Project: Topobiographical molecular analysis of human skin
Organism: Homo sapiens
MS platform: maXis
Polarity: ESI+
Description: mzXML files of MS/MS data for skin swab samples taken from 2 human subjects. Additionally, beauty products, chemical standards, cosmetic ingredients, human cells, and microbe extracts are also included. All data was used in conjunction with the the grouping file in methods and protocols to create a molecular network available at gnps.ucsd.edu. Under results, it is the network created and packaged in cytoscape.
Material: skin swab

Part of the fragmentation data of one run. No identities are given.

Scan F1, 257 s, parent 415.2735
125.096 (37), 135.077 (13), 171.103 (64), 189.112 (27), 208.139 (13), 227.127 (100), 228.133 (17), 381.227 (12), 397.219 (45), 398.219 (15)

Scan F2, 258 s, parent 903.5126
227.061 (26), 228.062 (13), 245.067 (33), 263.080 (23), 283.083 (26), 284.099 (13), 301.094 (39), 319.105 (26), 471.189 (100), 472.190 (34)

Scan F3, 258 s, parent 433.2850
125.096 (9), 171.102 (15), 227.127 (100), 228.131 (16), 245.138 (71), 246.142 (12), 397.220 (39), 398.224 (7), 415.233 (95), 416.235 (29)

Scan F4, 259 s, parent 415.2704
123.116 (33), 125.095 (82), 131.086 (32), 171.102 (61), 227.129 (100), 228.131 (75), 245.143 (32), 379.239 (62), 381.248 (42), 397.225 (40)

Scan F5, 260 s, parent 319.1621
99.084 (47), 107.050 (100), 127.110 (47), 149.058 (45), 202.102 (49), 205.123 (45), 209.080 (47), 247.058 (47), 273.246 (55), 317.174 (71)

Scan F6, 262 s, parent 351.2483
111.082 (28), 140.113 (29), 153.093 (25), 180.076 (26), 195.100 (45), 229.115 (30), 271.163 (27), 278.235 (38), 348.157 (26), 349.199 (100)

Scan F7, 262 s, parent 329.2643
109.098 (26), 139.112 (25), 149.060 (78), 155.106 (39), 157.122 (43), 173.115 (23), 275.202 (20), 293.211 (100), 294.209 (29), 311.221 (45)

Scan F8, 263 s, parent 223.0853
105.034 (12), 118.997 (10), 133.015 (10), 135.083 (16), 199.065 (13), 207.033 (100), 207.136 (11), 208.033 (19), 209.025 (22), 214.981 (12)

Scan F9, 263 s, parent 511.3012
107.080 (39), 125.060 (61), 127.110 (39), 266.138 (42), 275.125 (59), 318.179 (41), 387.204 (45), 477.282 (39), 509.242 (45), 509.274 (100)

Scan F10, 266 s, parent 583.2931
119.088 (51), 128.062 (100), 133.085 (41), 143.085 (68), 201.126 (59), 228.123 (41), 365.132 (42), 562.338 (54), 580.349 (53), 581.342 (80)

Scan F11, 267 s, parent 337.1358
145.060 (42), 151.070 (53), 157.082 (42), 249.108 (46), 278.115 (46), 286.151 (49), 314.269 (44), 334.132 (63), 335.184 (100), 335.218 (59)

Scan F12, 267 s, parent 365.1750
99.040 (53), 139.077 (84), 157.107 (82), 183.133 (58), 185.129 (53), 203.118 (53), 209.101 (56), 264.121 (56), 283.175 (60), 363.220 (100)

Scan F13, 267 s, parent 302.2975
123.081 (13), 234.213 (13), 236.234 (22), 240.028 (10), 249.214 (11), 264.229 (17), 266.247 (100), 267.252 (35), 284.255 (12), 289.152 (10)

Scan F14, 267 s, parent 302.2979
111.117 (8), 137.063 (10), 183.100 (8), 183.174 (24), 200.199 (8), 236.237 (26), 265.184 (7), 266.249 (100), 267.193 (12), 267.249 (25)

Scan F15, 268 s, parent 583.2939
143.086 (50), 144.073 (35), 199.131 (35), 249.139 (40), 261.156 (35), 267.159 (50), 268.156 (50), 337.105 (53), 337.188 (35), 581.364 (100)

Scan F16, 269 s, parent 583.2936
119.084 (69), 143.087 (57), 212.142 (36), 267.159 (40), 349.202 (39), 465.302 (40), 580.352 (39), 581.296 (83), 581.368 (100), 583.296 (69)

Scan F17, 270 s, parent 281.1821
107.050 (96), 123.045 (26), 133.065 (66), 147.081 (37), 187.111 (28), 188.119 (22), 199.075 (27), 211.076 (100), 225.090 (64), 239.106 (32)

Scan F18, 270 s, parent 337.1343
114.916 (63), 127.068 (65), 171.108 (73), 176.077 (65), 191.062 (68), 198.144 (63), 273.200 (65), 328.670 (65), 335.194 (80), 335.210 (100)

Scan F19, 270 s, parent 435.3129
125.097 (34), 227.127 (66), 228.129 (36), 229.147 (36), 246.132 (36), 294.157 (35), 382.203 (36), 400.258 (35), 433.221 (69), 433.257 (100)

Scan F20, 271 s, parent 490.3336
147.046 (26), 227.130 (39), 235.099 (25), 245.139 (17), 261.110 (28), 262.113 (21), 365.199 (100), 366.202 (18), 469.241 (29), 470.244 (24)

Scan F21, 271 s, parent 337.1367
109.065 (82), 163.074 (74), 166.094 (74), 198.111 (85), 277.113 (88), 287.127 (100), 289.098 (82), 301.179 (71), 317.201 (74), 335.221 (79)

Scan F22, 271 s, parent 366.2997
147.044 (48), 159.112 (38), 167.105 (27), 217.120 (28), 229.109 (28), 260.110 (27), 280.089 (28), 283.092 (30), 347.231 (51), 348.251 (100)

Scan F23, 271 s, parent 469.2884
91.057 (19), 220.081 (20), 233.076 (28), 261.111 (100), 310.120 (20), 311.148 (24), 453.342 (21), 467.220 (21), 467.260 (32), 467.304 (29)

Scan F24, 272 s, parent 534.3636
103.022 (22), 111.044 (14), 145.072 (19), 147.047 (31), 191.070 (27), 235.102 (17), 279.125 (17), 367.185 (20), 409.224 (100), 410.230 (22)

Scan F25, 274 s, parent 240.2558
97.061 (9), 105.033 (71), 106.036 (15), 116.838 (8), 156.034 (9), 163.075 (100), 164.082 (22), 183.172 (12), 228.078 (8), 228.117 (8)

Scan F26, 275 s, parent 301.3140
113.056 (5), 121.099 (6), 127.077 (6), 161.102 (5), 228.099 (4), 240.232 (100), 241.236 (26), 242.237 (10), 254.242 (5), 299.182 (10)

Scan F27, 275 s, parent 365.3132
155.107 (37), 180.137 (40), 217.193 (39), 222.118 (48), 225.067 (39), 275.202 (52), 318.243 (40), 349.256 (39), 363.215 (100), 363.250 (48)

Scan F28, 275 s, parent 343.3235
105.033 (8), 163.074 (17), 164.079 (2), 240.233 (100), 241.235 (17), 242.238 (3), 327.171 (2)

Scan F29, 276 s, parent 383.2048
147.079 (35), 179.013 (29), 223.088 (25), 241.148 (25), 323.145 (100), 347.223 (31), 363.261 (25), 381.101 (25), 381.184 (49), 381.220 (35)

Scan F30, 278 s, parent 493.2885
149.097 (64), 153.090 (84), 239.126 (61), 249.101 (89), 267.154 (61), 311.153 (64), 457.303 (80), 491.261 (82), 491.300 (100), 493.293 (68)

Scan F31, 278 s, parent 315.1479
105.033 (22), 105.070 (6), 137.032 (7), 149.059 (100), 150.064 (21), 170.097 (6), 189.130 (6), 251.196 (9), 279.192 (12), 297.162 (7)

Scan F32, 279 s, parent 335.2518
106.036 (27), 109.102 (27), 143.084 (23), 149.060 (66), 150.063 (100), 230.127 (22), 314.047 (30), 317.201 (22), 333.205 (27), 333.320 (25)

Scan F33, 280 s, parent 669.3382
146.094 (73), 171.113 (59), 227.142 (54), 304.182 (52), 335.224 (65), 353.192 (100), 404.742 (51), 579.374 (54), 666.367 (65), 667.358 (71)

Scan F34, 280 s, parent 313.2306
97.101 (13), 105.033 (39), 125.096 (25), 143.109 (13), 149.059 (100), 153.094 (13), 189.114 (14), 233.187 (11), 279.194 (16), 280.262 (14)

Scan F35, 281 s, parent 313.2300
105.035 (17), 108.056 (7), 137.091 (7), 149.060 (100), 150.067 (8), 171.101 (10), 203.112 (7), 275.205 (8), 279.193 (15), 311.215 (13)

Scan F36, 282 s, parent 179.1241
103.049 (11), 105.033 (17), 115.006 (17), 115.052 (13), 118.079 (17), 123.043 (100), 161.098 (56), 162.096 (12), 167.067 (14), 177.089 (15)

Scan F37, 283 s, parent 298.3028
107.049 (18), 107.082 (14), 123.118 (12), 135.115 (12), 163.110 (16), 163.152 (13), 257.247 (18), 258.255 (11), 280.263 (100), 281.266 (33)

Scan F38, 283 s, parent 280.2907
105.071 (97), 106.066 (90), 109.027 (87), 109.103 (81), 135.080 (90), 170.097 (87), 186.099 (81), 191.041 (87), 235.158 (81), 247.129 (100)

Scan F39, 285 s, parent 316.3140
105.033 (27), 111.078 (6), 122.073 (6), 149.059 (100), 250.256 (17), 274.193 (8), 279.197 (13), 280.263 (29), 281.265 (14), 298.266 (8)

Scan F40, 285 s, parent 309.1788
105.069 (64), 133.065 (61), 137.060 (88), 147.044 (79), 161.060 (100), 162.068 (91), 185.096 (100), 235.072 (70), 236.078 (64), 255.103 (86)

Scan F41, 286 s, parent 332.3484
105.034 (26), 136.991 (6), 149.060 (100), 189.078 (7), 194.123 (5), 234.126 (6), 244.093 (6), 261.233 (5), 279.238 (7), 330.233 (9)

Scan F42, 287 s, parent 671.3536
163.078 (21), 165.022 (12), 185.127 (15), 227.141 (14), 256.136 (12), 450.272 (13), 494.809 (13), 579.546 (12), 668.341 (14), 669.271 (100)

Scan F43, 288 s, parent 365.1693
91.059 (61), 105.030 (52), 121.099 (59), 122.108 (52), 135.084 (55), 181.099 (59), 186.105 (57), 245.076 (55), 341.077 (59), 363.207 (100)

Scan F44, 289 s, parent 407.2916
99.044 (41), 121.039 (100), 145.067 (41), 177.094 (41), 183.109 (34), 188.155 (36), 192.084 (36), 207.104 (34), 261.163 (45), 389.243 (50)

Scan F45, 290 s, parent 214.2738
105.033 (43), 144.984 (30), 156.106 (26), 159.044 (32), 162.176 (35), 167.072 (29), 193.097 (27), 195.094 (29), 204.071 (38), 212.201 (100)

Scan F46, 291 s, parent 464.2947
103.057 (11), 105.070 (11), 119.084 (10), 147.116 (100), 148.119 (12), 207.141 (22), 263.078 (8), 327.181 (11), 387.202 (46), 388.206 (14)

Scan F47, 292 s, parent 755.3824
117.069 (72), 129.068 (39), 141.070 (47), 195.117 (100), 203.106 (48), 209.129 (41), 235.145 (35), 335.159 (39), 753.391 (46), 753.453 (37)

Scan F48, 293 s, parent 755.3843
115.053 (73), 117.069 (98), 135.080 (100), 157.097 (73), 195.117 (96), 253.156 (69), 338.106 (65), 455.219 (62), 696.291 (73), 753.434 (98)

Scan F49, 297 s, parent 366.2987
193.061 (9), 243.104 (10), 244.081 (11), 269.104 (9), 277.218 (9), 280.189 (9), 331.224 (10), 348.252 (100), 349.258 (16), 350.263 (12)

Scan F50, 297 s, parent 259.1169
96.088 (75), 105.036 (66), 105.067 (69), 113.058 (72), 115.052 (66), 138.094 (69), 141.089 (69), 149.130 (78), 175.121 (72), 201.128 (100)

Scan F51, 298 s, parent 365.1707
103.057 (23), 105.033 (23), 117.070 (23), 128.072 (23), 159.024 (23), 332.154 (24), 343.207 (23), 348.253 (100), 349.253 (23), 363.210 (41)

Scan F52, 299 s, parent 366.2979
91.054 (7), 127.072 (7), 145.103 (9), 158.103 (8), 210.113 (11), 213.078 (8), 215.097 (7), 329.241 (8), 348.252 (100), 349.252 (33)

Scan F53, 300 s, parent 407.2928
105.032 (52), 107.023 (42), 121.038 (99), 149.024 (39), 169.124 (48), 240.133 (38), 289.144 (45), 389.244 (100), 390.235 (39), 405.241 (56)

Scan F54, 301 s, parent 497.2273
95.052 (17), 120.084 (18), 125.094 (19), 251.051 (19), 261.109 (100), 262.116 (33), 352.209 (18), 405.254 (32), 464.316 (29), 478.297 (18)

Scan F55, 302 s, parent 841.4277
95.045 (71), 115.056 (92), 157.102 (68), 183.111 (92), 183.130 (68), 279.181 (100), 283.125 (79), 505.282 (71), 529.822 (76), 573.588 (95)

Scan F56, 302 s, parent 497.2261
135.080 (14), 153.085 (14), 165.091 (19), 197.113 (14), 261.109 (100), 262.109 (30), 296.087 (14), 328.137 (17), 465.336 (14), 495.321 (20)

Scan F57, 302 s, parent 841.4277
145.100 (37), 155.088 (46), 158.108 (46), 193.106 (53), 221.136 (53), 279.177 (56), 366.215 (43), 421.198 (100), 541.236 (62), 601.264 (46)

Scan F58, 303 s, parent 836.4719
135.080 (25), 141.067 (28), 157.104 (33), 183.116 (30), 279.174 (25), 461.245 (39), 699.319 (100), 700.318 (28), 759.332 (37), 760.338 (27)

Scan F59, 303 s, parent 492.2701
105.033 (50), 117.090 (57), 149.025 (9), 149.059 (100), 193.086 (50), 211.092 (15), 341.102 (34), 342.102 (16), 476.194 (10), 489.283 (12)

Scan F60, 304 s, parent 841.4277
117.066 (58), 128.063 (55), 129.071 (74), 145.103 (64), 193.101 (59), 221.132 (78), 279.171 (97), 421.199 (67), 481.217 (70), 541.241 (100)
